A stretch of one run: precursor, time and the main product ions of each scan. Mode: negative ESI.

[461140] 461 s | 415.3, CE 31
<peaks>
115.1   15.50
115.1   45.68
129.0   5.79
163.0   4.50
193.0   5.46
252.0   4.60
252.9   4.32
268.1   5.12
273.0   4.79
286.0   5.41
310.0   4.60
317.2   9.40
329.0   11.53
329.1   6.31
329.9   4.88
331.0   4.33
331.2   35.18
331.2   100.00
332.2   31.27
333.0   5.27
333.2   5.82
336.9   6.26
355.0   5.02
377.0   11.88
388.3   4.38
415.1   8.23
415.2   22.46
415.3   22.95
</peaks>

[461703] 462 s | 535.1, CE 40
<peaks>
117.0   38.38
163.5   37.60
171.7   48.32
171.9   40.33
201.2   40.36
217.0   37.45
229.0   44.48
233.0   49.29
242.0   36.40
268.0   37.28
271.0   40.80
291.0   39.72
295.0   38.31
299.1   61.72
302.9   62.21
312.0   37.06
323.0   38.94
329.0   36.40
331.0   57.08
343.0   50.49
345.1   41.04
353.0   100.00
354.0   49.32
367.0   42.94
369.0   36.87
371.0   40.11
373.0   66.55
395.0   54.49
</peaks>

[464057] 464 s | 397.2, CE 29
<peaks>
101.0   6.28
114.0   2.63
125.1   2.60
137.0   2.85
141.0   4.82
191.9   2.68
229.0   1.68
266.2   2.35
273.0   1.78
279.0   2.45
283.0   1.66
290.7   1.68
291.0   2.06
310.0   1.95
325.1   3.22
331.0   2.52
337.0   2.57
337.2   1.68
339.2   2.06
359.0   1.99
377.0   1.89
379.0   4.40
381.0   1.90
384.3   2.90
397.1   4.54
397.2   100.00
397.3   4.53
397.6   2.28
</peaks>

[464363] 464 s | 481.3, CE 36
<peaks>
103.0   11.22
113.0   10.66
113.0   59.86
115.1   31.15
123.0   10.21
157.0   9.19
213.1   9.67
229.0   9.00
234.0   9.08
243.0   8.59
256.2   13.17
278.9   10.61
329.0   8.76
331.2   8.37
331.2   22.73
332.2   13.11
332.2   9.96
345.0   9.51
357.0   14.75
368.1   8.16
378.9   8.42
399.3   28.25
400.3   11.36
415.2   8.51
448.2   10.62
448.2   20.51
448.3   100.00
481.3   12.48
</peaks>

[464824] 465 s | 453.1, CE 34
<peaks>
153.0   5.01
154.9   3.51
160.8   3.34
181.4   2.97
183.9   3.40
205.0   3.87
227.2   6.99
227.2   3.76
228.2   5.97
242.1   3.34
279.0   6.18
290.9   3.45
291.0   6.76
309.0   3.76
329.0   6.65
331.0   2.93
349.0   4.72
395.2   100.00
396.1   7.17
396.2   26.76
397.1   6.23
397.2   19.45
398.2   5.91
399.2   5.85
399.2   4.52
415.0   3.10
417.0   2.83
434.9   2.85
</peaks>

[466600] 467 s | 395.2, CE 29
<peaks>
114.9   1.05
131.0   1.34
141.9   2.96
159.0   1.75
161.3   1.95
174.8   0.81
198.9   3.21
211.1   1.56
217.0   1.49
230.0   1.10
234.0   1.10
241.0   1.27
248.9   2.17
249.1   1.65
277.1   1.46
287.0   1.54
295.0   1.09
297.0   2.00
299.0   2.06
336.9   0.78
354.9   1.13
359.0   0.61
377.0   3.09
378.9   1.02
394.9   0.68
395.2   100.00
395.3   1.48
395.6   1.12
</peaks>

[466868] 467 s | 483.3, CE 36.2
<peaks>
108.1   13.15
115.1   11.33
115.1   28.49
239.0   11.05
251.0   15.12
253.0   10.81
254.9   13.31
267.0   16.32
295.0   29.13
319.0   24.04
324.0   11.01
325.1   10.10
331.2   22.13
332.2   13.93
340.9   10.83
341.0   11.89
353.0   20.75
366.2   15.47
367.1   17.55
369.1   14.97
379.0   10.22
397.3   14.83
399.3   61.77
426.2   10.64
448.2   15.20
448.3   100.00
449.2   14.36
449.3   21.28
</peaks>

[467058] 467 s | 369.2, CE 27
<peaks>
125.1   3.38
137.1   1.63
139.0   1.93
141.0   1.39
142.9   2.19
165.2   1.74
169.0   1.91
175.7   1.62
205.0   1.81
227.1   1.42
228.0   1.80
229.0   2.75
235.0   1.56
243.0   2.19
249.0   1.33
262.0   2.02
264.2   2.34
267.1   2.49
273.2   1.66
283.0   1.68
287.0   1.33
289.8   4.91
310.9   1.45
327.2   1.89
330.0   2.33
331.0   3.44
353.4   2.33
369.2   100.00
</peaks>

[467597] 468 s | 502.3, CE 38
<peaks>
170.9   2.02
224.0   2.04
224.1   6.63
227.2   100.00
228.2   13.15
242.1   2.15
341.0   3.43
</peaks>

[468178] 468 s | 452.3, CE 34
<peaks>
113.0   2.79
153.0   4.66
168.0   4.25
224.1   8.32
227.2   87.30
228.2   5.43
228.2   20.84
267.0   3.11
291.0   2.43
317.0   2.10
329.0   2.55
395.2   100.00
396.2   14.45
397.1   5.49
397.2   12.82
398.2   3.27
</peaks>

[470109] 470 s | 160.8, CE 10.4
<peaks>
115.0   16.09
116.9   11.49
117.0   18.13
143.0   11.07
160.8   12.34
160.8   100.00
161.0   11.77
</peaks>

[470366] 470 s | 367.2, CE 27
<peaks>
125.1   4.24
157.9   3.26
160.2   3.74
163.0   4.19
167.1   5.23
171.0   3.52
187.1   3.27
195.0   3.18
203.0   3.21
221.0   3.78
223.0   5.66
225.0   3.18
225.0   3.18
233.0   3.35
277.0   3.56
281.0   4.81
291.0   4.33
295.0   4.25
299.0   3.44
301.0   3.41
304.9   4.25
305.0   3.63
313.1   4.21
347.0   5.05
349.0   4.71
349.0   4.35
367.0   7.09
367.1   100.00
</peaks>

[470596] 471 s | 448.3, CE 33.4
<peaks>
111.0   5.62
112.0   4.75
113.0   14.62
113.0   21.33
115.1   6.09
129.0   5.05
141.0   5.71
157.0   6.45
189.6   6.10
224.1   7.67
225.2   5.99
227.2   12.02
227.2   61.18
253.2   10.00
267.0   8.53
271.2   4.90
272.9   7.84
285.0   8.09
292.0   5.34
294.9   6.21
334.0   6.76
386.3   6.77
386.3   21.41
386.3   8.70
389.0   5.87
391.0   11.12
448.2   25.05
448.3   100.00
</peaks>

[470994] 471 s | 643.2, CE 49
<peaks>
119.9   48.34
147.1   63.57
162.8   63.33
181.0   33.98
192.0   35.69
197.0   61.72
211.1   48.97
227.0   66.65
233.0   33.94
237.0   47.56
242.9   35.08
247.0   71.83
283.0   57.28
307.0   54.00
331.0   49.22
350.9   34.91
351.0   33.94
353.0   41.46
371.0   34.25
377.0   100.00
393.0   38.31
395.2   40.04
400.9   96.14
410.0   46.02
441.0   40.99
444.9   34.42
474.0   35.64
512.9   41.02
</peaks>

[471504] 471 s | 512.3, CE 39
<peaks>
153.0   3.13
168.0   2.17
168.0   2.36
224.0   3.00
224.1   9.53
227.2   100.00
228.2   3.43
228.2   17.04
229.2   2.99
242.1   3.27
247.0   2.96
253.0   2.22
283.0   2.02
285.0   2.09
303.0   2.57
307.0   2.31
331.0   2.02
340.9   2.51
375.0   2.13
395.1   2.79
395.2   5.45
396.2   2.95
397.1   2.06
397.2   2.31
435.0   2.23
</peaks>

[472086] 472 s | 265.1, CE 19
<peaks>
117.0   6.96
143.9   8.47
149.4   8.75
151.0   6.60
168.8   6.72
179.8   7.41
185.9   12.66
186.9   9.34
187.9   12.66
192.9   6.37
195.0   9.22
205.0   6.87
210.9   5.83
211.9   10.47
217.0   10.00
227.0   8.06
227.0   6.14
227.9   5.99
228.9   7.12
229.0   5.77
229.9   12.24
231.9   6.02
238.9   5.72
245.0   5.45
247.0   7.85
247.8   6.73
265.0   9.00
265.1   100.00
</peaks>

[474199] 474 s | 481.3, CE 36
<peaks>
113.0   100.00
115.1   39.21
174.8   15.32
175.1   14.60
182.9   14.40
249.0   17.49
253.0   20.69
257.0   13.95
267.0   14.05
269.0   18.82
274.0   14.73
291.0   30.62
311.0   16.67
317.0   16.94
329.0   18.26
329.2   35.45
330.2   16.21
331.2   19.80
339.0   30.71
345.0   20.80
381.0   15.91
397.3   39.67
399.3   38.16
400.3   16.48
443.3   14.61
448.2   21.50
448.3   20.95
448.3   31.37
</peaks>

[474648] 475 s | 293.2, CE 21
<peaks>
119.0   32.06
129.1   100.00
137.1   41.63
155.1   28.69
155.1   33.20
167.0   40.38
170.9   33.42
171.1   43.14
183.0   87.84
189.0   38.77
192.1   33.13
195.1   42.02
217.0   50.88
222.9   33.06
229.0   31.71
231.0   37.21
235.0   50.44
237.1   55.91
246.9   43.63
248.0   32.45
252.9   37.84
253.0   39.55
265.1   28.78
277.2   33.08
277.2   83.30
293.0   45.34
293.1   50.83
293.2   42.87
</peaks>

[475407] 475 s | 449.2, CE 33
<peaks>
113.0   7.10
116.0   2.03
153.0   4.29
224.1   6.18
227.2   100.00
228.2   3.86
242.1   2.80
253.2   7.75
395.1   3.20
395.2   9.70
449.2   8.56
449.3   2.47
</peaks>

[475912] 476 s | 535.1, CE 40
<peaks>
113.0   16.59
114.1   17.10
127.0   13.44
151.0   15.22
191.0   14.66
193.0   18.29
243.0   12.59
251.2   27.78
253.0   28.47
253.2   100.00
269.0   18.02
278.0   14.61
291.0   19.90
302.9   12.89
303.0   16.48
305.0   19.26
307.0   17.27
323.0   12.48
329.0   12.85
331.0   13.78
353.0   57.13
359.1   14.11
369.0   14.32
373.0   15.45
391.0   20.04
396.2   13.38
401.0   13.50
417.0   19.09
</peaks>

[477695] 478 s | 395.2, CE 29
<peaks>
126.9   1.23
168.8   5.45
169.4   1.02
172.7   3.12
173.1   4.72
173.4   1.22
193.1   1.58
237.0   1.40
273.0   1.09
277.0   1.40
278.9   0.82
326.0   0.93
329.0   0.54
334.9   2.84
355.0   1.51
359.7   1.62
395.2   100.00
395.4   1.69
</peaks>

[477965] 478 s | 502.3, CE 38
<peaks>
168.0   4.05
224.1   6.97
227.2   100.00
228.2   14.18
242.1   2.14
</peaks>

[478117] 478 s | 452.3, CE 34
<peaks>
153.0   4.14
168.0   2.63
224.1   10.22
227.2   100.00
228.2   16.52
229.2   2.93
395.1   3.02
395.2   17.03
396.2   3.74
397.2   3.08
</peaks>

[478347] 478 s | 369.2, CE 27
<peaks>
116.0   1.63
122.0   3.38
137.0   1.79
155.0   2.19
162.8   1.57
179.0   1.80
191.0   3.41
193.0   2.15
208.7   2.12
217.0   3.06
219.0   1.85
264.9   2.74
265.1   2.02
267.0   4.01
271.0   2.04
273.0   1.65
280.8   2.11
283.1   1.78
301.0   2.60
305.0   5.50
313.1   1.92
329.0   2.60
330.9   1.88
331.0   2.62
343.2   1.41
352.9   1.89
368.9   1.97
369.2   100.00
</peaks>

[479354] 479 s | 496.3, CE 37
<peaks>
107.0   23.21
113.0   19.81
113.1   18.95
124.0   20.23
124.0   39.21
169.0   22.42
225.2   24.83
227.2   31.10
257.2   19.59
269.0   23.02
271.2   100.00
272.2   28.71
289.0   25.17
291.0   32.45
291.0   41.65
303.2   33.25
305.0   19.81
309.0   24.63
315.0   31.96
317.0   28.66
331.0   20.76
341.0   31.15
343.0   20.74
353.0   33.18
355.0   21.70
393.0   20.52
419.0   25.68
429.0   20.48
</peaks>

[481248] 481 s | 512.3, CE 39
<peaks>
145.0   2.45
153.0   4.03
168.0   5.94
224.1   5.73
227.2   100.00
228.2   16.85
351.0   2.89
395.2   2.91
</peaks>

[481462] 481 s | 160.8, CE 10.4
<peaks>
103.0   27.91
118.0   24.46
121.0   10.27
143.9   35.13
160.8   59.91
160.8   100.00
</peaks>

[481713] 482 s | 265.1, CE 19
<peaks>
125.9   3.17
130.9   3.29
137.0   5.67
151.1   3.27
184.9   3.42
185.9   6.51
185.9   7.52
187.9   3.95
191.0   5.98
199.0   5.08
204.1   4.89
209.0   4.64
211.8   5.22
211.9   6.97
213.8   3.33
215.0   3.95
217.0   5.11
217.0   7.08
222.0   3.11
223.9   5.54
229.9   4.15
230.9   4.97
246.0   3.42
246.9   3.78
247.0   6.20
265.0   5.18
265.1   100.00
265.2   3.99
</peaks>

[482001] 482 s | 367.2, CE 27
<peaks>
117.0   4.82
138.9   5.82
149.0   9.01
177.7   6.34
195.0   13.06
195.1   4.52
214.9   5.58
217.0   4.67
217.0   6.56
221.0   6.57
239.0   7.24
254.0   4.70
254.9   4.93
264.9   9.67
279.0   5.68
279.0   9.21
285.2   5.98
287.2   5.51
289.0   6.49
300.9   4.33
305.0   4.86
328.9   8.57
329.0   5.42
329.0   6.76
330.0   4.66
347.9   5.35
367.1   25.90
367.1   100.00
</peaks>

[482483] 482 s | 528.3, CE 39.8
<peaks>
153.0   2.31
168.0   4.31
224.0   2.31
224.1   4.91
242.1   2.16
251.2   2.67
253.2   100.00
254.2   17.05
255.2   2.21
448.3   4.14
</peaks>

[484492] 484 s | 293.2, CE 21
<peaks>
119.0   84.52
125.1   36.69
129.0   53.86
137.1   47.66
155.1   66.50
166.9   45.07
171.1   41.41
172.1   69.19
179.0   46.90
183.0   86.87
183.0   100.00
191.0   58.89
192.1   39.65
193.2   60.94
198.2   50.54
212.0   46.90
221.0   42.24
226.0   43.02
227.0   36.28
229.0   47.97
234.9   43.73
253.0   53.37
256.9   45.09
275.0   60.11
277.2   52.73
279.2   38.65
293.2   47.71
293.2   36.16
</peaks>

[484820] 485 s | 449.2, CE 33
<peaks>
113.0   2.94
153.0   3.17
168.0   2.76
224.1   8.04
227.2   100.00
228.2   5.34
253.2   4.02
395.2   2.23
449.2   3.16
</peaks>

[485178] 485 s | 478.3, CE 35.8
<peaks>
153.0   2.15
168.0   4.04
170.9   2.07
224.0   3.36
224.1   3.13
224.1   2.50
253.2   100.00
254.2   6.35
254.2   12.34
281.2   4.34
329.2   2.48
345.0   2.17
443.3   3.38
</peaks>

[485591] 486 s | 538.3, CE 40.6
<peaks>
153.0   5.69
168.0   6.04
224.1   7.76
241.0   2.85
242.1   2.03
242.1   2.84
253.2   100.00
254.2   27.86
255.2   5.84
375.0   2.48
441.0   2.11
</peaks>

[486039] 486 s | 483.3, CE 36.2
<peaks>
109.0   61.82
113.0   77.78
131.0   67.19
163.0   51.12
217.0   51.37
217.0   50.98
229.2   48.17
261.0   57.37
272.0   74.27
291.0   71.92
291.0   64.31
295.0   68.70
305.0   79.20
306.9   65.58
320.9   47.41
331.2   49.61
331.2   47.56
332.2   54.15
339.0   48.22
339.0   89.40
341.0   64.26
367.1   50.10
379.0   68.70
405.0   53.27
448.3   91.70
449.2   62.74
449.2   100.00
449.3   50.10
</peaks>

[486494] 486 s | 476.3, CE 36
<peaks>
123.0   3.12
140.0   4.11
153.0   4.15
168.0   3.31
196.0   2.48
214.0   3.37
224.1   7.95
251.2   3.67
253.2   100.00
254.2   14.56
279.2   88.13
280.2   5.28
280.2   14.97
281.2   2.50
443.2   2.07
443.3   2.66
</peaks>

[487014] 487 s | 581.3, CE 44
<peaks>
113.0   100.00
116.9   4.10
154.1   2.70
168.0   2.71
195.0   2.67
213.1   3.08
215.0   2.54
217.1   2.71
220.0   3.78
223.0   2.90
253.1   2.77
259.2   2.60
285.1   2.97
290.0   2.88
297.2   2.58
299.3   2.62
337.0   2.47
339.0   4.36
357.0   3.04
359.0   2.72
377.0   4.19
379.0   3.24
380.0   3.27
391.9   2.75
397.0   3.18
435.9   2.76
470.9   2.75
504.9   2.51
</peaks>

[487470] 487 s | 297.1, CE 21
<peaks>
111.5   2.28
119.0   2.35
119.0   2.45
133.9   2.46
155.1   2.29
165.1   2.42
173.0   2.22
183.0   62.30
183.1   4.71
184.0   6.46
185.0   2.84
185.0   2.27
195.0   2.84
197.0   2.53
197.0   8.58
198.0   3.68
212.0   2.65
226.1   2.62
233.2   2.78
238.2   2.60
257.0   2.34
279.0   4.58
279.2   7.06
280.2   3.99
297.0   3.03
297.1   100.00
297.2   12.56
297.2   20.53
</peaks>

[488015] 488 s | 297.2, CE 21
<peaks>
119.0   1.94
119.0   3.37
120.9   1.77
141.1   2.29
155.1   3.25
167.0   1.93
170.0   2.62
171.1   1.99
181.0   1.85
183.0   55.57
184.0   4.23
184.0   8.61
184.1   1.98
185.0   6.52
197.0   1.83
197.0   3.42
198.0   2.55
227.9   1.94
229.0   3.56
245.8   1.86
251.2   2.10
279.2   5.91
280.2   1.83
281.2   2.91
297.0   1.90
297.1   100.00
297.2   8.85
297.2   18.12
</peaks>

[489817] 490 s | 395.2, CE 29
<peaks>
164.7   4.05
169.0   3.48
169.8   1.02
173.1   3.63
177.1   2.01
181.7   1.57
188.1   2.81
193.7   1.73
194.0   0.89
197.0   2.95
205.1   1.94
247.9   1.58
264.9   0.88
285.0   1.65
286.1   1.22
306.9   3.45
311.0   0.93
326.1   1.17
327.0   0.81
339.2   1.56
353.0   1.75
353.2   2.23
355.2   0.88
360.9   1.42
370.1   2.30
378.9   1.28
395.2   100.00
395.4   0.88
</peaks>

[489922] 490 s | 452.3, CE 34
<peaks>
153.0   4.20
168.0   3.89
224.0   3.12
224.1   7.61
227.2   100.00
228.2   16.55
395.2   3.54
</peaks>

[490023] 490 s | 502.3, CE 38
<peaks>
153.0   3.21
168.0   2.74
224.1   6.23
227.2   100.00
228.2   11.83
279.2   2.47
</peaks>

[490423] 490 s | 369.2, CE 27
<peaks>
109.0   3.42
111.0   2.90
125.0   4.65
129.4   2.74
143.0   3.62
171.8   4.64
175.0   2.15
216.9   2.35
217.0   2.59
227.1   2.59
241.0   3.43
241.9   2.27
245.0   4.63
245.0   2.29
267.0   3.58
284.9   5.26
301.0   3.12
311.0   2.10
313.1   3.33
329.0   3.68
330.0   2.15
331.0   3.19
331.9   2.38
353.0   2.51
369.0   2.50
369.1   5.88
369.2   100.00
369.3   2.99
</peaks>

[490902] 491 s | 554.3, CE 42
<peaks>
153.0   3.80
168.0   2.43
168.0   2.64
224.1   5.55
225.2   2.04
242.1   3.97
271.2   5.44
272.2   2.24
277.2   5.17
279.2   100.00
280.2   27.27
281.2   2.91
391.0   3.13
</peaks>

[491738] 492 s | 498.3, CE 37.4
<peaks>
140.0   5.09
153.0   2.52
168.0   3.46
196.0   2.02
214.0   2.58
224.1   9.82
227.2   100.00
259.2   3.92
277.2   2.64
303.2   23.84
304.2   7.47
498.3   13.28
</peaks>

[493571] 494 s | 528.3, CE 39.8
<peaks>
168.0   2.49
224.0   2.25
224.1   9.61
242.1   2.26
253.2   100.00
254.2   4.91
254.2   20.68
255.2   2.48
255.2   3.07
</peaks>

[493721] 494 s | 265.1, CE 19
<peaks>
101.0   2.68
103.0   1.50
111.0   3.08
117.0   5.51
117.0   4.46
121.2   3.67
123.2   2.52
141.9   9.92
143.9   1.75
167.9   0.74
168.8   3.88
179.8   1.22
184.9   2.59
185.9   1.45
187.8   0.89
187.9   6.73
193.0   4.45
202.8   2.82
204.8   0.87
207.0   3.59
217.0   2.93
228.9   8.12
229.0   5.05
229.2   0.87
246.8   6.22
265.0   3.11
265.1   100.00
265.2   3.81
</peaks>

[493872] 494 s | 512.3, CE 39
<peaks>
153.0   2.83
168.0   2.93
224.1   7.59
227.2   100.00
228.2   19.19
229.2   3.45
229.2   2.56
241.2   10.21
242.1   3.63
</peaks>

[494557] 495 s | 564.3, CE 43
<peaks>
153.0   2.85
168.0   3.17
168.0   3.16
224.1   3.07
242.1   2.19
279.2   100.00
280.2   23.38
281.2   3.63
329.0   2.08
401.0   2.03
</peaks>

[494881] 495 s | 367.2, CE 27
<peaks>
141.0   4.81
144.1   4.51
146.0   6.45
164.5   5.67
166.8   5.69
167.0   4.94
174.0   8.01
177.1   4.60
203.9   7.86
224.9   5.61
245.0   4.94
277.2   8.82
279.9   5.25
301.0   9.57
305.0   5.16
307.0   5.15
309.1   9.51
311.2   19.87
320.0   4.61
326.1   4.48
327.0   6.82
328.9   6.58
329.0   15.12
331.0   6.44
367.0   4.78
367.1   33.69
367.2   100.00
367.2   5.01
</peaks>

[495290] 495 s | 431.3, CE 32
<peaks>
119.0   3.52
129.1   3.12
139.0   2.85
158.0   2.05
162.8   2.68
191.0   2.86
193.0   4.12
209.0   3.01
253.2   3.09
297.0   2.08
302.9   2.42
306.0   2.55
313.2   2.20
331.2   100.00
332.0   2.29
332.2   10.22
332.2   20.02
333.2   2.67
344.0   2.56
345.2   2.13
350.0   2.39
353.0   6.05
367.0   2.22
373.0   2.92
391.0   2.84
431.3   3.21
431.3   5.37
431.3   5.81
</peaks>

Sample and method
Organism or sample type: Homo sapiens
Mass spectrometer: Agilent 6550 QTOF
Preparation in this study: Chloroform-methanol (2:1) extraction split into aqueous and organic fractions, reconstituted in methanol-water with reserpine internal standard; HILIC and RPLC on Agilent 6550 Q-TOF, positive and negative ionization.
Material: follicular fluid
Method: RPLC negative mode
Sample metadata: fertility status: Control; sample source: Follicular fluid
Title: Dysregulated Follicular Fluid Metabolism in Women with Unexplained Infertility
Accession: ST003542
